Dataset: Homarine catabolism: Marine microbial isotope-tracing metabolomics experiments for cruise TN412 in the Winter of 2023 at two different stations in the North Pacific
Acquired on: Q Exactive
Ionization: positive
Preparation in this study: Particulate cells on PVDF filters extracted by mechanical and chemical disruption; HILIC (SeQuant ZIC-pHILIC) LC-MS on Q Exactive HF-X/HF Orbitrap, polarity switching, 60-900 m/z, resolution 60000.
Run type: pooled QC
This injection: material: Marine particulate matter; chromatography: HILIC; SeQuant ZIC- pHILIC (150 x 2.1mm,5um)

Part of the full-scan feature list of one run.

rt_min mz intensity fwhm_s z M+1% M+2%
6.88 175.140 2.4e4 16 - - -
6.88 91.051 2.3e4 19 - - -
6.89 192.123 8.4e4 21 - - -
6.89 103.055 4.5e4 21 - - -
6.89 105.045 3.8e4 6 - - -
6.89 170.118 2.4e4 11 - - -
6.91 69.045 2.9e4 30 - - -
6.91 226.211 2.2e4 14 - - -
6.92 213.160 2.4e4 18 - - -
6.94 242.158 2.4e4 8 - - -
6.94 106.053 2.4e4 7 - - -
6.94 139.988 2.3e4 11 - - -
6.95 95.025 1.2e5 155 - - -
6.95 128.131 1.2e5 16 - - -
6.95 131.118 3.4e4 59 - - -
6.95 112.200 2.5e4 22 - - -
6.97 174.137 1.9e5 16 - - -
6.97 186.113 7.5e4 18 - - -
6.97 171.138 2.5e4 14 - - -
6.97 107.086 2.5e4 6 - - -
6.97 148.039 2.3e4 28 - - -
6.98 126.092 4.2e4 108 - - -
6.98 124.039 3.1e4 38 - - -
6.98 335.158 2.9e4 36 - - -
6.98 180.102 2.4e4 25 - - -
7.00 244.264 2.3e4 14 - - -
7.01 208.170 2.2e4 13 - - -
7.03 187.058 3.6e4 19 - - -
7.05 105.045 4.0e4 17 - - -
7.05 195.088 2.8e4 8 - - -
7.08 91.030 7.5e4 43 - - -
7.08 174.132 3.3e4 19 - - -
7.08 166.050 3.1e4 16 - - -
7.08 188.092 2.8e4 15 - - -
7.08 106.053 2.4e4 11 - - -
7.08 123.056 2.4e4 8 - - -
7.09 112.421 3.7e4 17 - - -
7.09 171.138 2.3e4 26 - - -
7.11 198.124 3.1e4 33 - - -
7.12 140.959 5.2e4 21 - - -
